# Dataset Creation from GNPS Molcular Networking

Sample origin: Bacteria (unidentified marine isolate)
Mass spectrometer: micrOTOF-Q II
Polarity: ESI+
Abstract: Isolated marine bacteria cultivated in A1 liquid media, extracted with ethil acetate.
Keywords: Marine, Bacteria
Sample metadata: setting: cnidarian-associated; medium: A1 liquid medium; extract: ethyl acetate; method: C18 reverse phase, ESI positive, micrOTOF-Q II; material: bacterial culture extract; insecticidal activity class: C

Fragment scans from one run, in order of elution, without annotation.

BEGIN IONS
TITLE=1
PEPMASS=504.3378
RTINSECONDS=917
132.079 999
504.336 861
331.217 824
174.130 710
118.064 690
106.062 183
145.092 171
144.081 138
332.224 131
159.106 130
134.097 122
117.054 117
133.085 107
130.064 106
175.131 105
146.094 97
91.051 96
131.071 93
158.096 87
119.069 47
301.168 47
502.303 39
142.078 32
487.294 31
333.224 31
488.286 28
341.198 27
355.223 27
474.290 26
120.082 25
157.098 24
107.066 22
467.334 21
160.097 21
418.223 19
302.176 19
END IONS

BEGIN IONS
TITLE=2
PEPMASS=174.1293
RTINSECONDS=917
118.063 999
103.050 710
116.101 421
144.079 396
140.057 347
107.063 314
91.050 289
117.057 289
145.087 289
130.058 281
172.094 272
112.022 248
END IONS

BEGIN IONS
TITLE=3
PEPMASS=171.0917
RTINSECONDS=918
103.056 999
102.040 670
104.052 474
90.048 268
93.057 246
113.025 212
105.037 173
141.045 173
130.066 167
157.050 156
115.048 151
156.087 151
112.012 140
143.068 45
104.932 39
102.121 33
102.974 33
END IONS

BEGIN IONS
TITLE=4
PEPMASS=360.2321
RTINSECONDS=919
315.173 999
316.176 224
105.069 145
360.233 95
103.051 19
331.202 18
116.056 17
289.160 12
317.179 12
315.002 12
119.055 11
358.076 10
END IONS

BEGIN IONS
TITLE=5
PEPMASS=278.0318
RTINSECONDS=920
278.030 999
115.051 137
142.059 60
261.007 57
130.038 46
263.006 42
260.019 38
261.995 34
201.029 32
105.060 31
140.042 27
103.053 26
169.105 26
94.056 24
99.041 23
111.036 23
261.102 23
128.048 23
146.069 23
91.058 22
104.047 22
121.010 20
122.051 20
259.723 19
121.067 18
110.089 18
131.053 18
129.045 17
145.014 17
174.030 17
258.130 17
149.018 16
259.139 16
206.094 15
263.983 15
93.067 15
END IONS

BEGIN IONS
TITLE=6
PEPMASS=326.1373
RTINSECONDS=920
280.132 999
130.061 304
262.098 219
281.133 193
308.147 188
118.058 133
140.045 120
275.190 98
115.053 94
324.170 94
133.098 87
94.022 76
297.134 68
132.074 65
273.191 62
110.112 61
159.085 57
287.145 55
298.126 53
315.669 53
93.061 52
111.057 52
291.137 52
307.163 51
257.168 50
298.210 50
153.062 49
274.206 48
91.050 47
95.017 47
119.834 47
146.054 47
106.092 46
289.208 46
293.091 46
293.192 46
END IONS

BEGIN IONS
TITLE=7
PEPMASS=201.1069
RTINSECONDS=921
130.062 999
103.050 897
157.074 741
132.068 707
133.083 496
158.078 435
89.033 421
104.049 394
201.109 380
111.074 326
115.053 320
170.052 272
117.067 251
119.044 238
118.035 211
131.071 204
106.069 190
89.868 163
137.095 163
186.074 163
157.189 95
130.155 82
END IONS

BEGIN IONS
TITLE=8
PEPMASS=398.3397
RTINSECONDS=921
398.340 999
327.268 280
345.276 106
98.093 63
309.251 47
347.250 46
396.326 44
328.275 42
346.279 37
329.258 29
396.196 26
107.082 16
105.071 15
121.098 14
343.260 13
132.078 13
270.101 12
383.178 11
96.087 11
99.025 10
323.142 10
367.121 10
119.093 10
354.161 9
330.258 9
134.099 9
173.026 9
326.046 8
365.255 8
300.175 8
109.098 8
303.061 8
276.109 8
303.189 8
368.170 7
111.085 7
END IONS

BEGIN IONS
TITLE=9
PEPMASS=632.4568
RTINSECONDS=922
323.177 999
615.425 863
632.452 677
353.238 556
597.414 465
616.442 402
365.251 320
309.204 275
630.373 214
331.220 208
324.191 186
333.134 186
307.202 182
403.269 167
598.404 162
283.182 151
349.237 147
613.234 141
421.174 140
299.161 136
464.103 134
391.069 128
278.027 126
287.181 119
291.199 119
325.229 119
377.231 119
424.291 119
327.141 115
481.310 115
385.249 113
312.184 112
461.295 112
629.336 112
340.099 110
582.325 110
END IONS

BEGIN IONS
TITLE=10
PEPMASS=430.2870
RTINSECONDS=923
430.290 999
428.262 80
237.231 38
132.065 34
130.061 34
155.156 33
316.169 30
271.217 30
411.191 28
368.098 28
397.116 26
331.205 25
91.050 25
301.007 24
278.039 24
262.052 23
355.227 23
312.027 23
299.168 22
347.105 21
352.183 21
272.029 20
301.118 20
413.222 20
122.033 19
368.260 19
332.178 19
412.315 19
291.081 18
366.205 18
285.172 18
347.194 18
131.060 18
306.146 18
307.116 18
422.261 18
END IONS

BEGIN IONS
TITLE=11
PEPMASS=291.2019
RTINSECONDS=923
273.187 999
110.101 497
289.313 426
105.071 351
281.136 321
121.060 292
276.011 292
119.089 286
152.995 286
113.030 263
107.097 245
257.251 245
263.195 245
263.083 240
118.056 234
135.090 222
145.095 205
272.187 205
273.035 205
106.064 199
271.052 199
132.091 187
262.194 175
265.844 175
109.093 152
124.071 152
261.018 152
264.204 152
272.058 152
289.113 152
117.067 146
END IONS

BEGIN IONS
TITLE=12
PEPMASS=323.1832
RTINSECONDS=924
323.183 999
321.157 217
103.049 185
105.064 157
309.082 120
122.061 118
296.143 118
290.127 99
115.054 89
95.068 87
145.093 86
279.065 86
118.079 84
276.087 83
137.044 78
262.126 78
305.209 78
280.099 76
110.018 73
297.199 73
267.116 71
291.065 70
299.132 70
307.230 70
96.075 68
295.134 68
303.112 68
111.062 66
313.674 66
234.840 65
278.098 63
289.183 63
304.155 63
289.067 62
303.218 62
260.096 60
END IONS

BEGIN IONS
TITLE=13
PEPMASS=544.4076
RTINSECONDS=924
509.367 999
371.235 304
493.257 183
372.238 172
133.078 163
510.370 149
527.384 135
273.120 114
447.126 111
330.134 107
385.113 107
292.073 105
526.303 102
301.140 95
296.128 94
542.335 92
508.307 91
308.677 90
335.105 87
447.255 87
359.260 85
379.146 85
333.215 84
457.238 82
469.129 82
529.182 81
542.483 80
319.178 78
403.180 78
499.251 78
111.036 77
465.349 77
89.059 75
136.073 75
264.106 75
285.135 75
END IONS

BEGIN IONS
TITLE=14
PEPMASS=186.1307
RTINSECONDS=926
115.054 999
117.055 970
130.063 608
131.070 343
128.060 310
143.073 305
103.052 271
144.078 271
156.082 242
116.058 192
102.044 182
158.093 159
129.064 148
89.035 147
157.086 143
118.061 140
182.099 136
104.050 124
132.074 116
142.060 107
91.051 96
145.087 92
127.047 88
141.063 77
168.077 76
119.062 74
155.071 67
114.044 54
180.090 53
154.065 52
140.051 47
139.049 43
93.058 42
173.141 39
88.021 38
184.118 35
END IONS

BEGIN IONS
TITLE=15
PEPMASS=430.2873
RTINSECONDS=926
430.286 999
414.299 212
339.271 55
155.157 36
415.297 28
428.235 25
121.093 23
371.240 17
321.256 16
99.086 16
156.154 15
340.273 14
301.141 13
130.060 13
131.080 13
289.207 12
410.336 12
318.201 12
98.097 12
375.252 11
412.148 10
97.078 10
414.167 10
300.131 10
105.062 10
118.068 9
348.198 9
393.157 9
411.308 9
106.061 9
110.059 9
271.159 9
397.296 9
259.152 9
411.172 9
116.048 9
END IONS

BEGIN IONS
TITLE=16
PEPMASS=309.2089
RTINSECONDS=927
291.197 999
273.180 806
263.198 686
292.199 408
105.065 354
275.209 274
264.201 226
120.071 190
293.197 190
92.057 174
103.052 164
131.083 118
117.078 107
259.174 91
208.936 87
119.077 81
115.066 67
265.213 67
121.103 66
123.119 66
158.973 66
214.128 65
100.076 63
138.057 63
276.001 59
104.051 58
118.065 58
223.100 58
95.076 57
173.134 55
129.063 54
270.101 54
252.161 53
271.117 53
277.208 53
278.042 49
END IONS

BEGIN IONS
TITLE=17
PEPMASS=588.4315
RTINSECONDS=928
553.390 999
285.073 368
371.244 295
415.259 215
586.333 164
554.516 149
554.372 141
355.220 138
295.078 130
416.235 124
278.121 102
327.219 102
331.181 98
119.049 97
517.388 87
95.081 85
305.131 85
555.390 82
333.108 80
353.106 78
489.277 77
401.214 76
571.272 76
271.064 74
321.109 72
443.290 72
528.102 72
332.949 70
290.121 69
323.168 68
362.104 68
451.258 68
150.066 67
372.229 67
473.153 67
275.197 64
END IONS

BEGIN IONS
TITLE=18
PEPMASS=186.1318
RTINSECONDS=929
115.053 999
117.057 810
130.064 639
128.060 370
131.072 305
143.073 263
116.057 249
158.097 233
118.063 225
144.080 198
129.066 172
157.088 163
103.052 159
156.081 143
141.064 124
142.067 103
182.098 91
89.036 79
132.078 79
168.081 75
145.082 75
167.075 74
155.065 72
102.044 70
91.049 69
104.050 68
90.044 54
140.053 51
154.073 50
184.113 48
173.113 41
127.045 38
170.099 37
183.103 37
169.087 35
106.060 35
END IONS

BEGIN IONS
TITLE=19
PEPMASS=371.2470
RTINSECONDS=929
371.248 999
355.216 479
340.192 186
356.220 174
341.199 128
339.184 125
342.203 29
326.174 26
357.225 24
325.170 16
END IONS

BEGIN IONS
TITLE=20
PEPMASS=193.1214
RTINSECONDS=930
115.054 999
144.079 339
91.047 319
143.072 319
131.074 311
116.056 245
96.040 228
128.058 225
117.058 223
129.073 220
158.086 210
130.069 195
159.104 195
140.051 176
104.048 173
155.065 158
110.061 156
141.070 139
156.083 139
119.038 129
146.075 119
108.036 114
97.057 106
93.039 101
105.095 101
151.048 99
118.062 96
134.022 96
187.109 96
92.055 92
109.100 84
142.062 84
107.069 82
168.076 79
184.926 74
147.063 72
END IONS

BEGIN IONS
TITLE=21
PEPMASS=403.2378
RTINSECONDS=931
403.235 999
401.225 343
385.228 205
386.237 184
316.163 136
315.150 130
331.184 129
317.164 129
355.208 105
387.226 92
373.207 92
357.170 91
332.183 81
370.198 81
358.164 77
371.204 73
369.200 68
372.195 66
389.214 64
343.199 56
327.184 54
359.191 54
341.184 48
325.160 46
388.206 46
356.170 46
301.126 44
132.080 42
346.214 41
342.187 41
345.227 37
279.184 36
390.230 36
133.083 34
329.219 34
299.155 34
END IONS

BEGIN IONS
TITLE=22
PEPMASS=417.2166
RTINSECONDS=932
132.080 999
371.213 990
174.125 704
118.061 324
399.212 321
374.222 318
415.211 304
106.066 286
117.050 280
119.069 230
303.100 227
355.188 209
401.203 206
158.102 197
145.096 195
359.203 189
387.253 183
288.115 180
400.137 174
347.154 171
105.065 168
133.069 165
399.418 165
94.024 162
107.079 162
302.125 162
349.203 159
344.176 156
134.099 153
343.130 147
318.091 144
385.050 144
286.075 141
290.178 141
365.167 141
131.080 139
END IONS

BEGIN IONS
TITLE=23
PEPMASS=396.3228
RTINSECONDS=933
396.325 999
98.092 119
285.071 56
394.151 49
394.291 37
378.308 31
345.276 22
132.076 20
327.210 19
377.076 17
105.038 17
343.214 17
339.086 16
350.237 16
338.195 15
157.070 15
299.046 15
365.293 15
174.130 15
364.309 15
147.822 14
379.188 14
382.096 14
103.056 14
115.966 14
380.253 13
126.119 12
281.033 12
325.165 12
111.033 12
146.059 12
286.081 12
346.272 12
342.222 11
210.810 11
379.691 11
END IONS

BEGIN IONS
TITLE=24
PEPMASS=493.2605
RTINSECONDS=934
493.258 999
413.313 120
395.298 93
491.308 38
475.313 34
132.080 33
396.310 28
307.181 27
266.128 27
337.188 25
351.234 25
457.213 25
115.055 23
307.063 23
476.178 23
302.112 22
325.121 21
277.224 21
358.118 20
270.101 20
326.145 20
459.316 19
305.214 19
460.948 19
97.064 19
351.105 18
266.072 18
282.074 17
349.212 17
299.132 16
341.256 16
386.121 16
405.160 16
423.290 16
99.048 15
113.085 15
END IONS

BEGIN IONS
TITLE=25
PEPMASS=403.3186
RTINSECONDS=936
385.310 999
367.307 354
349.285 181
401.227 179
386.297 171
317.167 129
366.302 129
107.079 126
371.242 118
387.233 117
316.152 87
110.055 79
119.082 79
91.048 74
390.234 74
309.229 69
320.289 67
331.192 66
123.073 63
274.134 57
323.266 57
281.220 56
351.246 55
343.175 54
345.195 53
105.068 51
106.060 50
303.140 50
355.222 50
299.147 49
389.217 49
324.254 46
346.188 45
356.241 45
333.299 44
301.138 44
END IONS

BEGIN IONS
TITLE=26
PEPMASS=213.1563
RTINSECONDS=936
115.051 999
116.051 334
140.048 303
91.053 179
141.050 139
107.077 127
169.074 127
105.069 124
95.083 107
106.059 107
139.067 101
111.076 91
98.058 84
94.992 83
101.052 83
118.057 70
93.065 67
138.074 65
132.059 64
113.036 60
117.054 60
108.088 55
143.057 55
103.055 53
96.057 46
153.163 40
115.933 34
120.078 29
167.063 26
130.068 17
113.889 15
116.859 15
120.853 15
211.140 14
END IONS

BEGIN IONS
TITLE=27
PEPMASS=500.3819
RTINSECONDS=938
465.340 999
327.201 837
464.278 346
328.204 153
421.304 148
466.339 121
278.097 116
498.297 112
484.145 111
109.097 107
369.217 105
277.087 102
452.095 101
484.355 101
461.336 98
265.123 95
339.289 93
309.184 89
429.329 86
331.231 85
435.296 82
347.237 81
467.319 81
483.312 80
468.124 79
438.185 76
480.166 76
107.072 75
388.160 73
329.194 70
411.656 69
121.061 68
292.050 68
346.059 68
322.088 66
272.023 65
END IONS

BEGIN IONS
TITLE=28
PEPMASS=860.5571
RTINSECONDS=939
425.279 999
353.235 623
424.310 605
456.353 599
537.503 412
479.215 394
515.204 381
372.254 321
417.215 321
299.249 315
349.103 315
462.282 315
340.155 309
439.154 303
454.336 303
535.157 297
375.133 279
466.311 279
323.285 272
341.065 272
406.167 272
409.294 272
515.407 272
420.090 266
113.109 260
367.209 260
385.310 260
601.894 260
316.076 254
327.114 254
525.243 254
539.147 254
720.407 254
380.136 248
359.130 242
437.036 242
END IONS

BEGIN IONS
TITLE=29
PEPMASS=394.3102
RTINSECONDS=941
394.308 999
98.093 85
392.287 13
350.287 11
105.065 9
375.228 8
109.060 7
326.124 7
392.423 7
93.063 6
376.250 6
120.067 6
259.159 5
267.172 5
263.128 5
END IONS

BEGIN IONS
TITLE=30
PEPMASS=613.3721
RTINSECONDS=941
585.371 999
514.305 896
274.148 662
415.224 502
611.377 453
359.127 400
421.194 390
238.126 380
594.289 375
432.153 370
343.115 361
130.040 341
316.239 331
346.083 326
501.307 312
595.363 312
332.184 297
417.286 292
516.283 292
331.171 283
425.090 283
578.349 283
488.154 278
307.176 268
356.096 268
368.270 268
434.161 268
569.293 268
110.138 263
476.258 263
587.391 263
338.032 258
398.365 258
571.322 258
269.099 253
344.007 253
END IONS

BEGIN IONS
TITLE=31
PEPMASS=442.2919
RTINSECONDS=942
371.261 999
120.079 962
440.262 705
372.255 542
319.167 500
353.247 405
277.217 348
396.289 311
423.154 257
307.185 243
265.054 240
107.082 234
304.171 220
335.217 206
308.090 203
381.071 188
116.070 177
424.294 177
249.137 174
110.989 171
278.075 171
371.125 168
371.731 168
106.060 160
271.065 160
326.146 160
370.145 160
390.304 160
105.027 154
143.055 151
266.092 151
345.231 151
99.078 148
300.180 148
100.025 146
271.202 146
END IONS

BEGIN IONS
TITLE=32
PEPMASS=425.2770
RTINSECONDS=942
371.255 999
353.244 637
372.259 239
354.251 180
355.258 83
425.272 82
391.308 64
389.256 55
297.185 50
107.086 42
373.268 41
362.301 40
131.083 39
335.236 37
91.049 36
266.196 36
284.161 35
311.207 35
120.085 34
105.067 34
119.081 33
307.226 32
361.157 29
423.232 29
145.097 27
315.135 26
121.099 25
317.225 25
285.186 24
336.234 23
388.210 23
108.038 23
110.054 23
137.099 22
271.062 21
294.083 21
END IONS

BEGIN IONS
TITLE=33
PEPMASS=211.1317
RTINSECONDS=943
115.055 999
114.087 112
98.057 103
140.041 87
169.077 72
113.052 49
95.082 47
139.055 42
129.070 41
170.075 41
116.049 40
103.058 39
94.057 36
119.060 35
109.063 32
154.075 32
191.049 31
118.046 30
167.071 30
117.048 28
137.066 27
209.130 27
97.058 26
105.065 26
107.043 26
178.045 26
122.067 26
120.073 25
96.076 24
141.049 24
100.029 23
142.062 22
110.048 18
135.081 18
168.058 18
121.065 17
END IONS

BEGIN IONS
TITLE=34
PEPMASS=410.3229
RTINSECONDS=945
364.305 999
355.264 865
337.247 862
98.088 322
373.273 287
356.268 281
119.079 265
331.226 262
143.084 243
354.238 227
374.291 223
105.066 214
365.304 204
380.324 204
95.062 195
395.178 195
379.310 179
311.693 175
338.244 175
339.297 175
264.232 172
394.253 169
408.186 169
173.126 163
275.129 163
345.264 160
246.101 153
263.184 153
373.095 153
377.238 153
290.215 147
298.130 147
317.201 147
324.154 147
366.288 147
273.185 144
END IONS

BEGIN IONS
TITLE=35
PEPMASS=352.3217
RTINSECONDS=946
333.194 999
107.080 935
336.203 862
335.200 743
296.170 733
331.211 669
132.074 660
335.073 632
350.220 577
129.078 513
171.154 495
272.194 486
337.164 467
335.338 458
310.101 449
103.057 422
119.059 422
332.227 422
151.128 413
279.153 413
301.172 413
338.999 403
108.037 394
110.056 394
158.086 394
301.246 394
131.063 385
184.030 385
334.185 385
263.209 376
283.223 376
288.134 376
292.199 376
316.078 376
327.143 376
282.217 367
END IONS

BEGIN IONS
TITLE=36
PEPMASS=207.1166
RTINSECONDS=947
110.057 999
115.046 360
103.056 306
129.046 299
128.057 295
105.057 218
121.078 188
95.052 184
137.092 165
136.089 161
152.056 149
107.042 134
122.065 115
161.147 103
END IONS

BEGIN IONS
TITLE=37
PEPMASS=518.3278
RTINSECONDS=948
518.320 999
462.251 380
463.253 193
132.077 130
265.129 97
502.313 85
516.315 78
305.171 65
288.075 63
464.266 60
266.134 45
515.325 45
313.155 44
279.133 42
289.157 40
309.095 40
345.232 40
302.138 39
325.168 37
337.198 36
303.140 36
502.204 36
174.127 36
355.215 36
347.211 35
447.218 35
105.037 34
275.126 34
488.275 34
330.128 33
343.215 33
106.060 31
278.125 31
370.231 30
376.145 30
500.259 30
END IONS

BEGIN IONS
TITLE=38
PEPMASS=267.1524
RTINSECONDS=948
94.060 999
106.061 885
150.090 760
117.057 554
103.052 451
105.069 413
122.069 380
158.094 380
151.088 375
156.077 358
265.169 315
251.147 304
128.063 293
168.080 282
118.062 244
123.067 233
92.034 223
210.098 223
115.046 217
257.027 212
141.088 206
116.050 201
134.050 185
101.001 179
252.224 174
125.015 163
END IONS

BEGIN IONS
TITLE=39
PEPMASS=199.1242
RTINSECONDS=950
115.053 999
121.078 719
128.062 698
122.078 486
107.056 413
105.063 339
139.090 304
95.056 215
91.054 201
93.038 187
117.059 179
103.056 174
116.053 141
106.054 138
109.062 133
140.086 125
168.065 114
197.163 111
155.062 109
183.087 109
184.093 106
120.064 103
96.037 95
97.021 95
104.053 90
108.085 90
102.047 81
142.048 60
92.025 54
115.879 46
102.912 38
124.893 38
157.092 38
111.152 35
91.917 22
143.142 19
END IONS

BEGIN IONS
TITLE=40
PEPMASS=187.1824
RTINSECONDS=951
130.157 999
130.066 350
145.075 219
117.050 215
128.061 210
115.048 175
144.074 175
143.068 158
181.868 149
139.068 127
103.044 53
77.876 31
END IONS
